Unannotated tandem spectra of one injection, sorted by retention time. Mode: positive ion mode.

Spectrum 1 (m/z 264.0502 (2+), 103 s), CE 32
(57.0337,39)
(73.0285,32)
(85.0286,43)
(97.0284,21)
(110.9755,37)
(113.0346,61)
(115.0391,51)
(133.0497,73)
(150.9815,100)
(168.9918,99)
(187.0029,27)
(198.0294,30)
(211.0033,35)
(223.0025,47)
(253.0132,23)
(281.0198,34)
(301.0346,20)
(395.0513,27)

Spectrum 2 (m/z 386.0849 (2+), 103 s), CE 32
(57.0337,17)
(73.0284,11)
(85.0284,21)
(113.0345,40)
(115.0389,25)
(133.0496,58)
(150.9816,24)
(168.9922,20)
(198.0297,23)
(207.0346,14)
(208.0366,26)
(211.0028,15)
(223.0021,20)
(263.0083,49)
(264.0508,100)
(264.5513,18)
(283.0237,14)
(395.0507,55)

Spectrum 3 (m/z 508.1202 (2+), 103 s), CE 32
(85.0286,7)
(113.0347,26)
(115.0389,11)
(133.0497,25)
(150.9814,6)
(168.9925,6)
(198.0294,10)
(207.0352,6)
(208.0364,11)
(211.0020,7)
(223.0023,10)
(263.0087,21)
(264.0507,100)
(264.5518,17)
(283.0240,7)
(395.0509,30)
(413.0607,5)
(527.0939,6)

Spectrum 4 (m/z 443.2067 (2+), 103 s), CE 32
(84.0444,7)
(102.0551,8)
(110.0714,89)
(183.1130,13)
(201.1237,8)
(367.6825,16)
(376.6877,19)
(378.6855,6)
(390.6850,18)
(391.1868,5)
(399.6907,7)
(425.1966,7)
(434.2015,33)
(434.7019,12)
(443.2065,100)
(486.2677,6)
(615.3097,7)
(643.3068,10)

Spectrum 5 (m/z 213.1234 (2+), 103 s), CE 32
(70.0652,100)
(85.0757,3)
(88.0762,3)
(110.0715,20)
(112.1123,6)
(114.0914,5)
(116.0708,38)
(127.0872,3)
(129.1390,9)
(156.0772,4)
(167.0535,2)
(171.0769,3)
(175.1194,2)
(184.9647,5)
(196.0589,8)
(202.9761,4)
(213.1241,94)
(272.1735,4)

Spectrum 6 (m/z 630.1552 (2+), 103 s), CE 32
(113.0346,24)
(115.0392,9)
(133.0497,20)
(198.0288,7)
(207.0342,6)
(208.0367,9)
(223.0011,6)
(263.0089,16)
(264.0505,100)
(264.5522,15)
(281.0204,7)
(301.0360,5)
(320.0633,9)
(386.0856,33)
(386.5838,9)
(395.0504,26)
(413.0612,7)
(527.0953,8)

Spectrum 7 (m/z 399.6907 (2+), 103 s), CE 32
(70.0646,8)
(72.0804,10)
(84.0449,12)
(102.0554,15)
(110.0714,87)
(112.0861,7)
(156.0769,55)
(183.1134,19)
(201.1232,12)
(238.9735,7)
(241.1291,10)
(335.1689,17)
(367.6821,7)
(390.6841,38)
(391.1887,12)
(399.6901,100)
(486.2660,8)
(643.3018,8)

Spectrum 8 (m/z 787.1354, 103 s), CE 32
(70.0286,9)
(184.9644,28)
(186.9694,7)
(202.9744,11)
(226.9747,36)
(238.9749,68)
(240.9910,19)
(244.9850,15)
(250.9743,11)
(256.9848,14)
(262.9763,6)
(268.9856,27)
(278.9810,100)
(298.9962,42)
(317.0066,74)
(411.0240,69)
(431.0380,5)
(543.0654,34)

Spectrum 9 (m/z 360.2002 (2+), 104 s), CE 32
(84.0808,100)
(86.0966,39)
(106.0498,17)
(129.1023,63)
(198.1245,5)
(226.1195,10)
(244.1299,12)
(285.1684,8)
(293.6820,6)
(299.1651,7)
(307.6803,6)
(337.1472,4)
(351.6866,27)
(352.1911,9)
(355.1591,7)
(360.2005,58)
(373.1725,8)
(501.2651,4)

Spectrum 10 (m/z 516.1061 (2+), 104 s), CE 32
(113.0346,100)
(114.0383,3)
(133.0505,3)
(147.0775,3)
(184.9658,3)
(226.9761,4)
(238.9739,12)
(245.0757,6)
(250.9737,2)
(268.9885,4)
(278.9808,18)
(298.9969,8)
(317.0053,12)
(411.0228,12)
(412.0271,2)
(543.0659,16)
(544.0612,2)

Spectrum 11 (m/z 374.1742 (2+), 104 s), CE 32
(84.0445,33)
(84.0806,11)
(101.0709,19)
(102.0547,21)
(110.0715,10)
(129.1025,16)
(130.0500,57)
(131.0531,21)
(136.0758,20)
(147.0766,100)
(148.0797,38)
(181.0621,10)
(182.0640,11)
(195.0877,12)
(228.0695,19)
(311.1054,12)
(339.1044,12)
(356.1280,11)

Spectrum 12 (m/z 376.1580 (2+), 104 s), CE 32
(86.0964,57)
(132.1019,100)
(376.1573,7)

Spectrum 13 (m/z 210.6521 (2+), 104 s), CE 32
(58.0657,11)
(70.0657,13)
(72.0810,24)
(84.0446,10)
(84.0809,15)
(85.0764,26)
(86.0969,12)
(98.9757,11)
(112.1126,82)
(123.0452,9)
(129.1387,31)
(162.0907,44)
(165.0562,23)
(183.1137,25)
(183.1488,13)
(202.1400,11)
(208.0967,100)
(229.0006,30)

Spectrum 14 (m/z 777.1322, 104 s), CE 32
(176.9661,49)
(194.9772,60)
(212.9868,37)
(234.9806,19)
(236.9879,12)
(248.9905,14)
(260.9906,12)
(276.9936,13)
(278.9991,35)
(288.9937,36)
(307.0040,57)
(309.0103,26)
(331.0032,19)
(401.0208,12)
(403.0250,17)
(421.0372,35)
(515.0505,57)
(533.0643,100)

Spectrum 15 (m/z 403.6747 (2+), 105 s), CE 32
(84.0442,21)
(84.0807,54)
(110.0718,78)
(129.1019,45)
(167.0912,16)
(195.0870,35)
(221.1033,24)
(249.0975,18)
(250.0820,26)
(265.1308,21)
(293.1239,18)
(308.1502,31)
(317.1587,20)
(363.6648,16)
(372.6743,89)
(373.1754,37)
(381.6785,100)
(382.1831,34)

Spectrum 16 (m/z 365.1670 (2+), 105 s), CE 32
(53.3279,11)
(70.0652,100)
(87.0554,36)
(88.0396,21)
(98.0244,12)
(104.1082,11)
(116.0709,78)
(142.0606,13)
(184.0683,14)
(195.0360,13)
(212.0683,19)
(229.0963,11)
(243.5780,18)
(348.1433,14)
(386.2165,13)
(501.2439,19)
(615.2805,12)
(640.8242,12)

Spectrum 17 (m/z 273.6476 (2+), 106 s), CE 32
(70.0288,76)
(72.0808,60)
(74.0236,19)
(84.0445,12)
(84.0808,40)
(101.0707,22)
(129.1024,100)
(130.0865,21)
(145.0607,22)
(147.1129,27)
(157.0967,15)
(173.0561,17)
(226.1184,40)
(240.1337,18)
(257.1596,25)
(258.1445,62)
(275.1721,18)
(431.2613,46)

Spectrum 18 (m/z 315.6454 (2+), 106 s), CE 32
(70.0653,100)
(84.0441,16)
(86.0966,18)
(116.0707,45)
(157.0080,9)
(201.0094,16)
(215.0266,9)
(219.0196,26)
(237.0924,11)
(269.1137,8)
(270.0531,12)
(279.1071,18)
(297.1124,22)
(298.0475,25)
(383.1653,14)
(497.2052,20)
(498.1933,32)
(499.2030,8)

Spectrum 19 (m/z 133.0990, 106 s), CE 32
(69.0700,3)
(70.0733,9)
(86.0965,25)
(87.1001,100)

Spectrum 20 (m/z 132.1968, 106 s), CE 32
(69.0700,9)
(86.0964,100)
(87.1001,5)

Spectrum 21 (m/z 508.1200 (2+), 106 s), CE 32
(85.0285,7)
(113.0346,26)
(115.0391,11)
(133.0496,24)
(168.9919,7)
(198.0294,10)
(207.0349,6)
(208.0359,11)
(223.0018,7)
(263.0085,18)
(264.0504,100)
(264.5520,15)
(281.0188,8)
(301.0321,5)
(386.0867,6)
(395.0514,29)
(413.0622,7)
(527.0909,6)

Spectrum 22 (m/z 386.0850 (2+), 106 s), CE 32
(57.0338,19)
(85.0286,19)
(113.0347,39)
(115.0388,24)
(133.0497,60)
(150.9817,16)
(168.9921,24)
(198.0298,23)
(207.0354,17)
(208.0374,24)
(211.0030,12)
(223.0026,19)
(263.0085,45)
(264.0510,100)
(264.5522,15)
(281.0174,17)
(301.0364,14)
(395.0512,54)

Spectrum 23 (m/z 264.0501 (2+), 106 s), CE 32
(57.0337,8)
(73.0287,6)
(85.0284,9)
(86.0964,69)
(87.0998,8)
(110.9759,6)
(113.0346,11)
(115.0391,8)
(132.1020,100)
(133.0498,14)
(133.1054,18)
(150.9815,7)
(168.9920,16)
(187.0027,15)
(223.0028,6)
(229.0128,5)
(241.0119,5)
(281.0189,9)

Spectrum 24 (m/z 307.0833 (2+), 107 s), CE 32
(70.0649,6)
(76.0394,19)
(84.0446,76)
(86.0966,13)
(130.0502,100)
(131.0469,8)
(162.0217,8)
(177.0332,26)
(179.0495,17)
(194.9759,7)
(217.0193,7)
(231.0430,37)
(235.0215,18)
(243.0434,10)
(257.0774,9)
(275.5676,10)
(298.5672,7)
(355.0745,23)

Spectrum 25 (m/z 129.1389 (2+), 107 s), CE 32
(56.0497,4)
(57.0337,2)
(58.0656,6)
(68.9970,9)
(70.0654,3)
(72.0810,3)
(82.0656,4)
(83.0123,3)
(83.0493,5)
(83.0596,3)
(83.0694,12)
(84.0445,100)
(84.0809,46)
(85.0285,2)
(101.0592,3)
(112.1123,62)
(129.1386,43)

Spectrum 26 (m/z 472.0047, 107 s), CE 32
(128.0328,24)
(144.9586,33)
(184.9671,34)
(202.9746,26)
(225.9659,30)
(228.1035,35)
(238.9759,84)
(310.1371,24)
(311.1396,30)
(317.0085,25)
(325.1247,32)
(342.1306,48)
(343.1313,100)
(355.1595,32)
(356.1633,94)
(357.1653,21)
(426.1699,38)
(454.1639,43)

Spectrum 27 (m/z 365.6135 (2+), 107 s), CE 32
(70.0653,100)
(87.0554,47)
(88.0393,24)
(104.1073,20)
(116.0709,72)
(129.1394,19)
(132.9867,21)
(138.0547,20)
(143.0321,23)
(192.0248,53)
(221.0686,28)
(243.5797,35)
(246.0737,76)
(262.0287,27)
(307.0569,16)
(348.0296,16)
(348.1119,22)
(501.2321,19)

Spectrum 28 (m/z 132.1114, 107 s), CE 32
(69.0700,10)
(86.0965,100)

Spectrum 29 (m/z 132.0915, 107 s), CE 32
(69.0701,10)
(86.0965,100)

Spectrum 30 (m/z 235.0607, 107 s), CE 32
(175.0031,1)
(193.0137,2)
(235.0609,100)

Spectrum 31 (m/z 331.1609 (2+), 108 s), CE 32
(72.0809,79)
(84.0808,23)
(88.0396,50)
(101.0708,12)
(127.0507,18)
(129.1023,100)
(134.0447,11)
(145.0606,17)
(169.0582,13)
(173.0559,20)
(209.0926,14)
(226.1174,35)
(239.1510,24)
(240.1336,34)
(262.1407,22)
(372.1859,23)
(373.1719,44)
(390.1954,20)

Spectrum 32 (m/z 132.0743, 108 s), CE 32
(69.0700,8)
(86.0964,100)

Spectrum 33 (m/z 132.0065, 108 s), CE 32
(69.0701,10)
(86.0965,100)

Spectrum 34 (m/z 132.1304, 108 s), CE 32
(69.0700,9)
(86.0964,100)

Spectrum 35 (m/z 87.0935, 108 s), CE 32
(54.0058,3)
(57.0577,8)
(58.0605,16)
(59.0691,5)
(68.0575,3)
(69.0704,15)
(70.0734,100)

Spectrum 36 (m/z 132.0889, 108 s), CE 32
(69.0701,9)
(86.0965,100)

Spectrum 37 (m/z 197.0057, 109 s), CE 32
(62.9823,55)
(84.0443,45)
(102.0559,37)
(130.9819,87)
(150.9655,37)
(197.0053,100)

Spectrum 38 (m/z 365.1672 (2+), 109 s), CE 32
(70.0653,100)
(84.0810,13)
(87.0556,40)
(88.0396,22)
(98.0237,12)
(112.1124,18)
(116.0705,64)
(129.1388,25)
(184.0714,11)
(192.0257,13)
(212.0662,10)
(227.2262,11)
(329.2549,11)
(339.6270,10)
(348.1407,25)
(386.2147,11)
(501.2416,17)
(615.2681,13)

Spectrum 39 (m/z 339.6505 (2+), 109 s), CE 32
(82.0292,41)
(84.0442,29)
(84.0805,24)
(86.0963,23)
(100.0395,17)
(106.0496,24)
(128.0347,66)
(129.1022,100)
(211.0707,17)
(216.1349,21)
(226.0141,62)
(227.0993,15)
(236.1129,26)
(245.1178,46)
(254.1232,20)
(316.6481,40)
(378.1978,29)
(507.2417,24)

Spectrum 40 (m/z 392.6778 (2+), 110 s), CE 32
(56.0495,24)
(60.0447,90)
(84.0444,42)
(84.0808,76)
(86.0964,39)
(104.0535,39)
(105.0659,42)
(110.0713,100)
(129.1017,57)
(132.1015,40)
(149.0239,44)
(150.0283,21)
(150.0568,19)
(181.0629,19)
(244.0872,22)
(376.9027,19)
(407.5216,24)
(488.5487,34)

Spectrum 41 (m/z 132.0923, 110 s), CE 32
(69.0699,8)
(86.0965,100)

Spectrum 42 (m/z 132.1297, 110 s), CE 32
(69.0699,8)
(86.0965,100)

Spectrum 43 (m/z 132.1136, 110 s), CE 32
(69.0700,8)
(86.0965,100)

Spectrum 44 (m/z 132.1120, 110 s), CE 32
(69.0700,8)
(86.0964,100)

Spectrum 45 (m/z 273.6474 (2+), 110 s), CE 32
(70.0289,75)
(72.0809,57)
(74.0238,15)
(84.0810,34)
(101.0711,21)
(129.1024,100)
(130.0865,22)
(145.0613,24)
(147.1131,25)
(157.0973,17)
(173.0560,16)
(226.1187,42)
(240.1341,18)
(257.1615,24)
(258.1454,58)
(275.1719,17)
(374.2415,15)
(431.2625,43)

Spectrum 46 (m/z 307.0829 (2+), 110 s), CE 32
(70.0654,9)
(76.0394,16)
(84.0445,81)
(130.0501,100)
(131.0461,10)
(162.0222,7)
(177.0330,26)
(179.0490,14)
(209.0070,6)
(211.0219,7)
(231.0432,34)
(235.0210,17)
(243.0432,14)
(257.0775,9)
(275.5677,9)
(298.5678,6)
(307.0856,6)
(355.0750,25)

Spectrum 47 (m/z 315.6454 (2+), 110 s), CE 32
(70.0653,100)
(84.0446,15)
(88.0393,4)
(102.0553,7)
(112.0867,9)
(115.0871,4)
(116.0708,44)
(181.0606,4)
(226.5994,6)
(249.6024,7)
(255.1108,4)
(355.1752,4)
(383.1670,12)
(426.2142,5)
(452.1960,4)
(469.2162,5)
(497.2107,20)
(498.1943,30)

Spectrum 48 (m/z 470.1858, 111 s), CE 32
(67.8943,2)
(112.0502,4)
(128.0317,5)
(152.0312,2)
(169.0584,5)
(209.0893,4)
(227.1009,10)
(237.0788,3)
(257.1884,2)
(281.1077,3)
(310.1376,6)
(324.1118,5)
(338.1348,3)
(342.1259,27)
(355.1581,24)
(425.1615,8)
(453.1507,7)
(470.1832,100)

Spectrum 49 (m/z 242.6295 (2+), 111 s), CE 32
(60.0445,35)
(84.0809,19)
(86.0964,54)
(104.1070,100)
(110.0713,52)
(156.0771,57)
(165.0642,15)
(166.0705,25)
(173.1283,88)
(183.9118,63)
(195.0764,21)
(198.0881,44)
(224.1026,18)
(225.0877,36)
(227.9384,16)
(248.1152,19)
(249.0991,33)
(267.1107,38)

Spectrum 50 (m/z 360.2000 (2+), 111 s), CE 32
(84.0810,82)
(86.0966,51)
(87.0553,100)
(88.0589,21)
(116.0702,28)
(129.1023,60)
(131.9742,15)
(195.0770,19)
(196.0812,16)
(197.0631,40)
(204.0307,28)
(214.0906,23)
(229.0689,15)
(230.1150,16)
(231.1171,34)
(245.0962,18)
(351.6899,15)
(360.2038,37)

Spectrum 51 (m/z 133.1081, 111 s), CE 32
(56.9425,8)
(70.0734,8)
(74.9530,9)
(86.0962,29)
(86.9528,4)
(87.1001,100)
(88.9684,7)
(100.9320,5)
(104.9637,9)
(118.9423,5)

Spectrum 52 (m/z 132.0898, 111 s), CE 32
(67.4697,3)
(69.0704,8)
(86.0964,100)

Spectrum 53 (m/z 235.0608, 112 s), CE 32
(193.0137,1)
(235.0609,100)

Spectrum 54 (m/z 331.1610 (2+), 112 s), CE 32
(72.0808,97)
(84.0809,25)
(88.0394,52)
(127.0504,16)
(129.1024,100)
(134.0450,12)
(145.0606,18)
(171.1495,22)
(173.0564,18)
(199.1433,15)
(209.0922,15)
(226.1184,37)
(239.1506,28)
(240.1339,38)
(262.1406,24)
(372.1887,24)
(373.1730,45)
(390.1983,22)

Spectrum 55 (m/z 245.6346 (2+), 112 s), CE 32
(56.0496,5)
(70.0656,6)
(74.0602,22)
(84.0444,11)
(86.0965,64)
(104.1070,6)
(113.0347,100)
(133.0604,6)
(171.0768,5)
(175.1192,13)
(183.1135,10)
(186.9926,5)
(187.1093,5)
(201.1238,16)
(229.1187,16)
(230.9809,5)
(274.1872,24)
(389.2162,10)

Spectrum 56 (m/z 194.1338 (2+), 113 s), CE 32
(58.0654,23)
(70.0649,16)
(72.0810,25)
(84.0810,64)
(86.0961,26)
(96.0803,32)
(98.0963,48)
(105.0368,82)
(115.9939,68)
(124.9993,39)
(135.0437,23)
(139.0029,25)
(148.0763,48)
(150.0548,17)
(160.0968,25)
(176.0342,29)
(177.0586,100)
(230.9821,17)

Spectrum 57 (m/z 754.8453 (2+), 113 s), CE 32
(110.0714,36)
(129.1026,2)
(164.1183,9)
(209.1399,21)
(237.1346,11)
(253.0928,3)
(334.1507,3)
(352.1607,3)
(605.3367,5)
(652.2791,3)
(702.3258,4)
(745.8401,4)
(746.3334,4)
(754.8492,100)
(857.4271,6)
(1157.5378,2)
(1272.5511,6)
(1273.5658,2)

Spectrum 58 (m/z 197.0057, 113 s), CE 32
(62.9819,41)
(130.0020,32)
(169.0898,68)
(197.0065,100)

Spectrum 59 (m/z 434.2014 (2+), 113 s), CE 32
(84.0445,12)
(84.0808,23)
(110.0714,59)
(120.0653,7)
(129.1024,53)
(222.1239,9)
(239.1148,14)
(240.1344,15)
(257.1244,7)
(355.1614,9)
(360.6732,13)
(361.1732,6)
(374.6702,10)
(383.6796,9)
(425.1961,19)
(425.6882,14)
(434.2017,100)
(628.2703,7)

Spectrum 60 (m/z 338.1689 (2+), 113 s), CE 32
(72.0808,77)
(84.0443,100)
(84.0807,41)
(86.0964,38)
(101.0713,21)
(102.0553,29)
(129.1024,90)
(130.0867,46)
(132.1024,55)
(147.1127,67)
(181.0623,19)
(226.0134,33)
(227.0672,20)
(257.1578,24)
(258.1449,100)
(275.1740,25)
(355.1582,60)
(431.2605,21)

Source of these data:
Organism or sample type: Homo sapiens
MS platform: Thermo Q Exactive HF-X Orbitrap
Preparation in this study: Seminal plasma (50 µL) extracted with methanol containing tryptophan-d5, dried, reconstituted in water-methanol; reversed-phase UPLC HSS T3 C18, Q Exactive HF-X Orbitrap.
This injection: clinical group: normal semen quality; birth outcome: Not-live birth; material: seminal plasma; chromatography: Reversed phase; Acquity UPLC HSS T3 C18 (100 x 2.1mm, 1.8um)
Data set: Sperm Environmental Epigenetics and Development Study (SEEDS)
